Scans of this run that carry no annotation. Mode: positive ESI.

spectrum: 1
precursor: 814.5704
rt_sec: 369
peakList:
  104.1101: 133
  146.9857: 27
  184.0776: 33
  313.2788: 47
  459.2561: 324
  460.2605: 96
  515.3329: 87
  516.3304: 33
  518.3318: 999
  519.3342: 317
  520.3414: 82

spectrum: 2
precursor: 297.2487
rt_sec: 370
peakList:
  79.0569: 26
  81.0725: 125
  93.0735: 57
  95.0879: 110
  97.0653: 44
  97.1021: 44
  99.0880: 38
  109.1060: 28
  111.1198: 46
  121.1035: 85
  123.1199: 41
  131.0910: 50
  133.1046: 38
  136.1227: 25
  137.1353: 59
  139.1154: 185
  144.1064: 28
  147.1203: 24
  151.1176: 24
  163.1538: 58
  167.1117: 77
  187.1424: 30
  188.9272: 23
  203.1310: 48
  209.1566: 46
  223.0081: 25
  223.1726: 39
  233.2282: 43
  251.2382: 44
  261.2233: 130
  262.2279: 60
  277.1693: 42
  277.2248: 33
  279.2372: 999
  280.2414: 281
  297.2510: 54

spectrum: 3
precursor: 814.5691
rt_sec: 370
peakList:
  104.1096: 157
  184.0772: 67
  313.2782: 62
  459.1818: 20
  459.2577: 379
  460.2606: 91
  515.3281: 50
  516.3354: 33
  518.3304: 999
  519.3355: 359
  520.3391: 49

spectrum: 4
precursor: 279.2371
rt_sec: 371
peakList:
  81.0730: 108
  83.0511: 64
  93.0729: 118
  95.0905: 60
  107.0863: 48
  109.1058: 90
  121.0341: 74
  123.1193: 148
  124.1158: 54
  133.1040: 66
  137.1376: 118
  139.1172: 52
  140.1002: 60
  149.0251: 74
  149.1404: 58
  150.0639: 54
  151.1483: 54
  154.9464: 50
  156.0408: 140
  159.1174: 50
  167.1156: 78
  172.9603: 70
  181.0734: 64
  190.9705: 90
  193.1696: 78
  201.1495: 48
  205.1611: 52
  214.1489: 60
  235.8363: 68
  240.1124: 82
  245.0997: 60
  248.1383: 64
  251.2430: 124
  261.2300: 148
  263.2411: 72
  279.2368: 999

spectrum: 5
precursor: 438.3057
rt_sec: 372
peakList:
  85.1039: 31
  88.0424: 16
  93.0715: 21
  104.1069: 32
  140.0709: 64
  155.0127: 42
  205.1105: 14
  227.2029: 20
  266.2905: 345
  267.2934: 91
  268.0481: 15
  284.2124: 18
  284.3019: 152
  285.1486: 30
  285.2941: 14
  295.1600: 14
  305.1601: 22
  321.0126: 14
  346.2644: 16
  364.2733: 29
  383.2025: 15
  392.1659: 14
  395.2587: 23
  397.2811: 45
  398.2985: 21
  409.7742: 16
  411.9950: 15
  415.0638: 31
  420.2267: 14
  420.2874: 77
  436.2790: 14
  436.3461: 21
  438.3063: 999

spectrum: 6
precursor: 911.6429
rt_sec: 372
peakList:
  104.1088: 473
  122.9448: 77
  184.0748: 66
  215.0952: 66
  247.9873: 72
  278.9926: 72
  319.0764: 66
  371.2165: 118
  372.2250: 77
  380.1310: 72
  388.0914: 77
  417.2507: 69
  459.2503: 83
  460.2620: 94
  464.2988: 80
  496.2486: 83
  496.3586: 176
  515.3172: 195
  518.3387: 253
  519.3307: 107
  528.3297: 85
  548.7549: 91
  552.7807: 66
  576.0870: 72
  578.2181: 80
  612.2604: 85
  620.1888: 63
  634.7767: 63
  637.2686: 80
  706.2620: 140
  838.4159: 69
  856.4078: 63
  857.1391: 80
  896.0680: 88
  909.8375: 66
  911.6403: 999

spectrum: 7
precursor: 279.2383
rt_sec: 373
peakList:
  81.0728: 131
  83.0868: 61
  93.0732: 212
  95.0891: 167
  97.0667: 66
  97.1055: 66
  99.0829: 109
  107.0893: 129
  121.1023: 71
  123.1197: 111
  125.0016: 91
  135.1224: 86
  137.1268: 61
  139.1174: 164
  149.0284: 177
  149.1400: 152
  151.1525: 81
  154.9434: 129
  159.0119: 66
  183.1237: 76
  195.9583: 63
  207.1061: 63
  231.0623: 68
  237.1504: 96
  243.1686: 66
  244.0915: 66
  248.1351: 91
  251.2393: 144
  252.2469: 124
  256.0912: 86
  257.1433: 83
  261.2296: 106
  262.2282: 86
  263.2336: 68
  272.0228: 68
  279.2362: 999

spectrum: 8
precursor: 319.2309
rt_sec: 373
peakList:
  99.1198: 20
  112.9951: 15
  149.0674: 11
  184.0829: 43
  190.0461: 28
  191.1489: 15
  199.9211: 16
  208.1239: 13
  214.9491: 13
  234.0363: 18
  274.0380: 17
  275.0930: 15
  276.1310: 23
  285.1449: 22
  291.2034: 11
  298.0851: 23
  306.1573: 13
  313.0687: 15
  314.0813: 12
  317.0233: 11
  319.2312: 999

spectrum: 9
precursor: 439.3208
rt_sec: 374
peakList:
  84.0842: 59
  97.0933: 49
  98.9899: 44
  142.0416: 63
  154.9481: 47
  155.0124: 228
  169.0528: 47
  170.8142: 61
  180.9561: 53
  182.0866: 103
  197.0190: 53
  213.0401: 67
  227.2029: 87
  240.0171: 67
  266.2899: 999
  267.2904: 168
  284.3016: 376
  286.1595: 73
  286.9184: 53
  297.2576: 59
  297.2897: 75
  299.2819: 71
  310.6639: 63
  336.2855: 49
  351.3103: 53
  389.6788: 49
  395.2601: 81
  397.2693: 139
  397.2982: 93
  408.8150: 65
  413.2134: 61
  420.2906: 156
  437.1946: 63
  437.3066: 55
  437.3430: 49
  437.7479: 49

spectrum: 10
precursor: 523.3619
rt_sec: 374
peakList:
  88.0425: 43
  104.1090: 247
  114.0976: 72
  125.0049: 152
  134.9883: 42
  146.9949: 45
  147.9910: 45
  155.0138: 52
  160.0271: 42
  184.0791: 999
  185.0838: 52
  187.0633: 40
  197.0572: 40
  201.9801: 43
  214.0581: 40
  220.0452: 55
  223.1224: 54
  226.9418: 39
  286.0978: 39
  339.2961: 140
  341.3133: 179
  351.0590: 54
  353.3174: 45
  360.8977: 74
  372.7021: 42
  377.1740: 43
  403.7025: 48
  447.1805: 56
  451.2170: 58
  451.3545: 52
  460.2664: 48
  461.2702: 55
  496.3492: 92
  520.3444: 132
  521.3038: 54
  523.3688: 308

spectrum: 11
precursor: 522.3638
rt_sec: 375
peakList:
  86.0981: 66
  88.0397: 33
  89.0044: 40
  98.9869: 40
  104.1098: 241
  105.1133: 58
  121.1076: 31
  125.0041: 116
  155.0162: 50
  156.0859: 28
  176.9127: 28
  180.9619: 28
  184.0793: 999
  185.0819: 82
  258.1122: 69
  314.2883: 46
  339.2907: 39
  341.3134: 119
  354.3058: 51
  394.7655: 36
  421.2845: 39
  459.2606: 63
  460.2612: 127
  460.3347: 28
  469.2437: 39
  469.8243: 35
  476.2597: 43
  482.7688: 37
  486.5570: 30
  496.3334: 35
  497.3726: 32
  505.3568: 74
  517.3418: 38
  519.3362: 318
  520.3473: 162
  522.3603: 814

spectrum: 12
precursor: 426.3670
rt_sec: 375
peakList:
  83.0878: 61
  85.0312: 420
  86.0329: 53
  137.1360: 53
  138.1333: 55
  151.1556: 73
  173.0255: 53
  184.0745: 107
  201.0438: 55
  203.0340: 47
  217.1585: 75
  245.2375: 51
  253.1303: 53
  254.0878: 57
  255.1545: 53
  269.1835: 65
  275.0995: 59
  283.1965: 51
  298.2164: 57
  303.1851: 55
  317.2715: 71
  322.6585: 71
  355.2177: 51
  365.2625: 57
  377.6654: 55
  391.2351: 79
  394.9398: 51
  402.1757: 51
  405.2323: 57
  411.3305: 63
  420.9609: 51
  423.7904: 59
  424.1259: 73
  424.2870: 57
  424.3503: 587
  426.3664: 999

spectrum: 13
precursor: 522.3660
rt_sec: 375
peakList:
  88.0420: 41
  104.1093: 429
  105.1134: 46
  114.0930: 17
  125.0010: 88
  184.0784: 835
  185.0802: 41
  315.2886: 18
  339.2931: 20
  341.3025: 27
  341.3330: 18
  353.3174: 19
  451.2262: 17
  460.2597: 59
  476.2539: 19
  504.3583: 93
  505.3614: 27
  519.3322: 113
  520.3401: 50
  520.3779: 23
  522.3646: 999

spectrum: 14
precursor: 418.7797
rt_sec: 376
peakList:
  95.0857: 63
  97.0572: 60
  104.1109: 184
  121.0669: 63
  131.0081: 53
  134.0997: 45
  136.9350: 53
  158.0594: 45
  163.0188: 50
  166.9089: 57
  167.0207: 53
  184.0758: 97
  185.0811: 45
  194.1414: 47
  210.9757: 55
  221.0603: 43
  258.0575: 50
  277.1594: 139
  278.1582: 43
  280.3167: 47
  287.1411: 55
  303.1858: 177
  304.1973: 45
  331.2364: 82
  359.2169: 102
  370.1812: 52
  402.3466: 74
  409.7719: 89
  409.9198: 58
  416.3019: 47
  418.7780: 999

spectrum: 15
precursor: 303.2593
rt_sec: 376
peakList:
  75.0479: 66
  81.0732: 151
  83.0895: 33
  84.0917: 37
  85.1042: 196
  92.9012: 47
  95.0885: 205
  96.0889: 42
  97.0625: 45
  99.1260: 38
  107.0878: 33
  109.1044: 194
  110.1091: 71
  111.1223: 35
  113.1342: 50
  123.1207: 214
  124.1242: 51
  125.0977: 34
  127.1540: 97
  181.0170: 34
  181.1998: 38
  183.2225: 29
  195.1653: 30
  211.1073: 29
  211.2121: 999
  212.2133: 134
  229.2178: 91
  230.2102: 43
  231.0877: 35
  247.2331: 93
  248.2438: 38
  255.2661: 34
  285.2498: 957
  286.2524: 218
  287.2529: 64
  291.1656: 33

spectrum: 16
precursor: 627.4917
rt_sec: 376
peakList:
  112.0317: 54
  217.1324: 118
  223.0532: 44
  303.1907: 36
  322.2343: 320
  322.7350: 150
  323.2361: 35
  325.2417: 999
  326.2444: 226
  327.2483: 40
  359.2187: 32
  473.3607: 133
  473.8604: 79
  474.3610: 29

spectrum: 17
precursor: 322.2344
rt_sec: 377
peakList:
  81.0702: 26
  84.0194: 23
  85.0192: 22
  85.1052: 52
  86.1052: 20
  95.0881: 62
  97.8786: 26
  99.0241: 21
  112.0315: 356
  121.0374: 151
  131.0065: 180
  132.0092: 25
  149.0148: 98
  150.0144: 38
  167.0270: 146
  172.0309: 26
  184.9519: 31
  211.2128: 77
  212.2145: 32
  217.0649: 33
  217.1028: 33
  217.1335: 944
  218.1093: 21
  218.1361: 28
  223.0523: 145
  224.0549: 26
  238.1425: 20
  267.1693: 41
  268.1629: 20
  285.1783: 60
  286.1747: 41
  291.2838: 22
  303.1902: 400
  304.1907: 69
  322.2339: 999

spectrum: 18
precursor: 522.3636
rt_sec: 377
peakList:
  86.1001: 54
  104.1100: 352
  125.0028: 63
  184.0785: 970
  185.0821: 67
  258.1175: 33
  339.2966: 44
  341.3134: 24
  460.2619: 25
  504.3593: 50
  505.3515: 20
  519.3325: 31
  522.3652: 999

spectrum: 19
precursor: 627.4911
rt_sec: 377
peakList:
  112.0324: 34
  217.1339: 54
  303.1910: 21
  322.2346: 168
  322.7365: 95
  323.2359: 31
  325.1847: 26
  325.2418: 999
  326.2446: 232
  359.2138: 20
  473.3584: 150
  473.8556: 48
  474.3566: 30

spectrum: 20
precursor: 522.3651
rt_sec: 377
peakList:
  86.0985: 61
  104.1101: 296
  125.0031: 113
  149.0158: 32
  184.0781: 999
  185.0790: 32
  258.1176: 23
  339.2968: 28
  341.3149: 28
  347.2407: 43
  372.2480: 42
  372.7491: 31
  504.3522: 32
  505.3597: 24
  522.3634: 861

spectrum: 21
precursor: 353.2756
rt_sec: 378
peakList:
  79.0578: 45
  81.0730: 133
  83.0883: 38
  93.0737: 73
  95.0893: 101
  97.1042: 37
  107.0887: 41
  109.1059: 193
  119.0891: 84
  121.1049: 106
  123.1208: 129
  131.0875: 135
  133.1028: 49
  135.1183: 72
  137.1361: 41
  147.1218: 101
  149.0999: 45
  149.1371: 123
  159.1198: 72
  161.1346: 56
  163.1510: 112
  173.1353: 70
  177.1727: 69
  179.1462: 41
  187.1558: 86
  233.2321: 45
  243.2176: 216
  244.2209: 50
  261.2264: 999
  262.2306: 116
  263.2408: 35
  279.2336: 69
  317.2578: 36
  335.2638: 230
  336.2653: 35
  353.2744: 568

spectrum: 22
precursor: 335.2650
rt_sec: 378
peakList:
  79.0417: 15
  79.0583: 53
  81.0717: 67
  82.0772: 26
  83.0889: 36
  91.0562: 25
  93.0747: 57
  95.0879: 74
  97.0683: 44
  105.0722: 19
  107.0889: 52
  109.1037: 55
  117.0726: 20
  121.1060: 110
  131.0805: 32
  134.0954: 14
  135.1220: 35
  136.1220: 15
  137.1412: 28
  145.1091: 29
  147.1207: 19
  159.1261: 14
  160.0793: 16
  173.1394: 25
  235.1706: 21
  243.0436: 16
  249.1500: 16
  261.2157: 19
  262.2278: 23
  277.2217: 16
  282.0586: 13
  291.1366: 13
  301.1375: 13
  333.1472: 14
  333.2430: 33
  335.2646: 999

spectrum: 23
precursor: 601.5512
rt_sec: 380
peakList:
  125.1008: 21
  135.1207: 30
  139.1158: 27
  149.1362: 28
  153.1320: 29
  163.1529: 22
  167.1479: 26
  171.1428: 27
  181.1638: 26
  185.1582: 24
  195.1798: 21
  199.1754: 20
  213.1911: 23
  247.2487: 93
  248.2515: 21
  265.2591: 208
  266.2627: 44
  283.2700: 999
  284.2734: 191
  285.2758: 22

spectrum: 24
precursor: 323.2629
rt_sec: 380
peakList:
  81.0748: 11
  83.0879: 11
  85.0662: 5
  85.1041: 21
  95.0876: 19
  97.1046: 8
  109.1031: 12
  111.0828: 12
  111.1168: 11
  121.1044: 12
  123.1199: 9
  125.1012: 9
  135.1220: 18
  139.1149: 15
  143.1144: 7
  149.1376: 16
  153.1323: 19
  157.1268: 5
  163.1521: 18
  167.1472: 23
  168.1483: 5
  171.1399: 9
  177.1680: 15
  181.1628: 18
  185.1588: 10
  195.1816: 17
  199.1715: 11
  213.1888: 10
  227.2060: 6
  247.2478: 30
  265.2580: 68
  266.2605: 18
  283.2705: 185
  284.2697: 17
  321.2479: 12
  323.2627: 999

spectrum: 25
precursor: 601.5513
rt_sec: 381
peakList:
  125.0999: 21
  135.1206: 31
  139.1149: 24
  149.1365: 25
  153.1321: 26
  163.1530: 25
  167.1467: 23
  171.1420: 21
  185.1584: 20
  195.1799: 22
  199.1734: 30
  213.1889: 21
  227.2072: 21
  247.2478: 93
  265.2589: 212
  266.2625: 48
  283.2696: 999
  284.2730: 195

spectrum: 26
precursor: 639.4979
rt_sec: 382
peakList:
  120.0407: 40
  165.0975: 89
  168.0774: 49
  200.1137: 40
  212.1563: 39
  217.1315: 69
  221.1060: 39
  223.1665: 37
  229.1496: 35
  261.0515: 32
  271.1314: 41
  280.8884: 39
  319.1846: 36
  321.2175: 265
  322.2198: 41
  337.1131: 36
  339.1469: 73
  339.2310: 764
  340.2357: 140
  341.2000: 34
  342.2505: 37
  357.2404: 999
  358.2415: 133
  359.1505: 45
  359.2480: 56
  362.2387: 37
  375.2477: 332
  376.2561: 78
  380.2551: 97
  431.2950: 42
  476.5711: 37
  476.7702: 34
  479.2020: 41
  524.0965: 39
  636.3148: 51
  639.5059: 384

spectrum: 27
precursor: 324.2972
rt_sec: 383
peakList:
  81.0728: 30
  83.0848: 22
  95.0882: 25
  111.0821: 20
  112.0295: 14
  123.1199: 27
  125.0992: 20
  129.0957: 20
  130.0900: 22
  134.1071: 16
  135.1188: 22
  147.1184: 17
  151.1505: 20
  153.1331: 28
  163.1530: 23
  165.1601: 18
  191.1880: 25
  196.1278: 18
  216.0626: 17
  226.1905: 21
  228.2004: 22
  245.2365: 18
  247.2410: 22
  263.2393: 39
  264.2407: 20
  265.2650: 34
  283.2746: 42
  303.1875: 33
  305.0421: 15
  306.2936: 38
  307.2684: 38
  308.2732: 22
  315.1539: 16
  322.2415: 47
  322.7456: 26
  324.2962: 999

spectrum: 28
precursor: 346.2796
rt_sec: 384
peakList:
  76.0449: 62
  79.0596: 22
  85.1042: 22
  95.0883: 41
  123.0844: 56
  124.0857: 18
  135.1226: 24
  136.9379: 20
  149.0221: 21
  150.0748: 24
  165.1696: 19
  167.0201: 25
  168.1061: 18
  171.9805: 18
  179.1481: 27
  196.1259: 41
  239.0688: 29
  255.1524: 23
  261.2294: 41
  276.3253: 22
  279.2474: 28
  293.2118: 126
  302.6713: 22
  303.1902: 45
  307.1035: 22
  307.1586: 24
  316.1653: 31
  317.1850: 41
  318.1940: 53
  330.3004: 25
  335.1925: 20
  335.2653: 19
  339.2314: 30
  340.2572: 22
  344.2850: 29
  346.2798: 999

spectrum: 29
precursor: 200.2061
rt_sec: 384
peakList:
  83.0843: 50
  84.0832: 110
  85.0419: 33
  85.1048: 41
  153.9602: 39
  155.9820: 66
  159.9743: 48
  166.0246: 50
  177.9662: 45
  187.1244: 58
  200.2058: 999

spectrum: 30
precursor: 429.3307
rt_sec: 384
peakList:
  85.0302: 115
  86.0306: 39
  95.0855: 35
  109.1042: 34
  137.1264: 31
  141.1300: 32
  158.0287: 37
  194.0624: 46
  236.1540: 31
  246.9993: 31
  247.1273: 39
  248.2563: 139
  260.2484: 35
  266.2595: 31
  268.2784: 32
  283.2032: 32
  290.1542: 37
  295.0635: 29
  305.1711: 42
  317.1939: 42
  318.2062: 41
  326.2714: 35
  335.1811: 37
  339.2509: 46
  370.2875: 51
  382.2082: 79
  388.2007: 41
  405.0886: 37
  409.2495: 32
  410.7729: 62
  414.2599: 31
  426.3580: 81
  427.2222: 260
  427.2695: 39
  427.3727: 380
  429.3260: 999

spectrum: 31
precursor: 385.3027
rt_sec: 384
peakList:
  77.9298: 49
  125.0963: 51
  148.0625: 116
  149.1340: 54
  161.1304: 41
  165.1614: 47
  172.9614: 39
  175.1489: 49
  186.9840: 62
  188.1226: 56
  198.0592: 52
  216.8034: 39
  221.1571: 47
  235.2110: 77
  239.2426: 52
  248.1145: 62
  250.9097: 41
  254.1595: 62
  285.2711: 52
  296.1202: 56
  303.0577: 52
  304.2375: 47
  314.8935: 45
  325.1797: 39
  327.2663: 43
  339.3059: 49
  346.7749: 54
  349.2170: 67
  353.2928: 39
  355.1796: 47
  361.0412: 49
  362.0419: 60
  371.2282: 56
  371.2548: 49
  383.2665: 64
  385.2985: 999

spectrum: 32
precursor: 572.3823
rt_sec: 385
peakList:
  83.0812: 30
  98.9899: 32
  124.0777: 32
  140.0719: 102
  154.0512: 29
  155.0131: 34
  176.0270: 35
  184.0784: 213
  187.0802: 35
  189.0259: 47
  213.0936: 31
  233.1238: 34
  244.0369: 36
  258.1201: 39
  260.1582: 39
  261.0390: 34
  264.2751: 39
  313.2811: 999
  314.2361: 32
  314.2827: 205
  331.2262: 32
  401.3028: 30
  418.7706: 36
  421.7455: 29
  429.1677: 29
  433.2890: 42
  473.2172: 38
  476.2294: 42
  491.2953: 34
  519.7316: 53
  553.3143: 44
  555.3027: 80
  558.3616: 39
  568.3571: 45
  570.2816: 61
  572.3827: 90

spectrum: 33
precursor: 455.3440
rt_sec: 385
peakList:
  74.9765: 21
  115.0409: 44
  123.0544: 23
  139.0820: 18
  140.0730: 30
  160.0652: 16
  201.1652: 17
  205.1644: 17
  207.2182: 15
  257.2330: 22
  280.2738: 32
  285.2477: 30
  288.1350: 26
  312.2918: 20
  313.2811: 137
  314.2827: 31
  318.0531: 15
  324.6603: 30
  343.1634: 19
  360.1177: 19
  363.3043: 20
  365.2911: 17
  380.2893: 26
  383.0117: 15
  394.1674: 19
  402.7260: 26
  415.1907: 26
  433.2090: 15
  436.2846: 18
  437.3142: 16
  446.5435: 19
  449.2169: 16
  452.8131: 22
  453.3219: 36
  453.3763: 24
  455.3410: 999

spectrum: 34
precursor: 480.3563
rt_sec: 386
peakList:
  82.0759: 32
  86.0993: 122
  104.1094: 312
  117.0956: 42
  125.0020: 156
  140.0713: 39
  152.8095: 36
  163.0483: 49
  175.1630: 40
  177.0031: 33
  178.0075: 42
  181.0382: 55
  184.0795: 369
  185.0805: 38
  206.0515: 45
  216.0683: 117
  229.0434: 38
  238.1566: 48
  240.1026: 80
  337.2862: 63
  339.2978: 411
  340.3016: 134
  341.3150: 262
  342.3111: 73
  351.2261: 40
  375.0704: 32
  394.2563: 44
  415.3502: 37
  419.2648: 71
  424.7035: 40
  451.2802: 37
  451.3166: 37
  462.3157: 109
  464.2972: 38
  478.3261: 48
  480.3547: 999

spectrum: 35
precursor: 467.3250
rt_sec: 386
peakList:
  82.0724: 77
  109.1087: 57
  124.0210: 62
  128.0243: 62
  135.0825: 64
  140.0752: 238
  155.0137: 134
  172.9613: 64
  184.0845: 57
  195.1478: 66
  212.2422: 53
  238.8982: 84
  266.1673: 55
  269.1353: 70
  292.3037: 383
  293.3072: 172
  310.2886: 62
  311.2029: 55
  313.1693: 59
  327.3065: 106
  328.2971: 75
  351.3513: 64
  357.2489: 59
  367.2722: 209
  368.2662: 198
  371.1921: 62
  392.1475: 62
  426.8255: 53
  428.7650: 75
  439.1420: 64
  446.3102: 95
  450.3093: 108
  462.2360: 55
  464.3213: 449
  465.3099: 81
  467.3250: 999

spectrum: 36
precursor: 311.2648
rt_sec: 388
peakList:
  79.0583: 141
  81.0718: 77
  88.0425: 66
  95.0880: 74
  125.1040: 50
  135.1200: 56
  161.0317: 53
  167.0392: 80
  177.1228: 69
  184.0829: 88
  195.1491: 56
  196.0169: 61
  211.1539: 64
  215.1335: 122
  237.1774: 56
  237.2276: 58
  264.2814: 72
  264.9628: 58
  279.2395: 58
  290.6889: 72
  292.2678: 61
  293.2686: 45
  299.7134: 88
  309.1294: 104
  309.2171: 56
  311.2646: 999

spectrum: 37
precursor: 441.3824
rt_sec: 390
peakList:
  95.0882: 202
  107.0883: 108
  109.1033: 104
  111.0822: 87
  119.0881: 158
  121.1051: 94
  133.1051: 120
  135.1195: 120
  140.0735: 90
  147.1207: 85
  149.1350: 125
  159.1212: 112
  163.1527: 292
  175.1544: 155
  177.1699: 137
  187.1542: 126
  189.1674: 142
  191.1829: 64
  193.1650: 92
  195.1808: 82
  201.1708: 126
  203.1848: 304
  207.1806: 181
  215.1848: 153
  217.2003: 125
  219.1812: 98
  221.1973: 167
  229.1984: 143
  233.1928: 76
  234.2027: 65
  247.2110: 200
  257.2339: 63
  275.2404: 73
  423.3715: 651
  424.3734: 251
  441.3818: 999

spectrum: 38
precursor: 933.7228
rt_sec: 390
peakList:
  337.2134: 118
  343.2303: 356
  355.2238: 525
  356.2282: 109
  373.2348: 372
  374.2359: 76
  635.4681: 999
  636.4720: 390
  637.4742: 90
  641.4874: 32

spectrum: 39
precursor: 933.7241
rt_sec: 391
peakList:
  337.2130: 102
  338.2139: 22
  343.2306: 355
  355.2242: 471
  356.2280: 95
  357.2323: 31
  373.2347: 342
  374.2391: 63
  635.4677: 999
  636.3937: 20
  636.4741: 403
  637.4704: 97
  641.4832: 39

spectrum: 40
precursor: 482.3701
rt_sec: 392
peakList:
  86.0988: 58
  104.1100: 320
  105.1133: 40
  125.0022: 66
  142.0348: 31
  174.1279: 19
  178.0820: 22
  181.0312: 45
  184.0795: 321
  187.1536: 26
  240.1103: 22
  260.1190: 19
  299.2673: 55
  310.3093: 24
  313.2744: 58
  318.2206: 19
  337.2072: 31
  339.2990: 157
  340.2997: 38
  341.3109: 282
  342.3197: 50
  347.1465: 18
  355.2274: 102
  374.2436: 22
  379.2334: 27
  419.2634: 30
  421.2766: 20
  435.2271: 20
  441.2073: 35
  441.3871: 64
  461.6838: 22
  478.5821: 27
  480.2487: 19
  480.3177: 171
  480.3544: 319
  482.3682: 999

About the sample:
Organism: Homo sapiens
MS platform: impact
This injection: time: day 12; extract: ethanol-water (9:1); material: feces; method: C18 reverse phase, ESI positive, Maxis Impact HD; clinical group: healthy
Title: Malawi Legume Study
Tags: Stool, metabolomics
Repository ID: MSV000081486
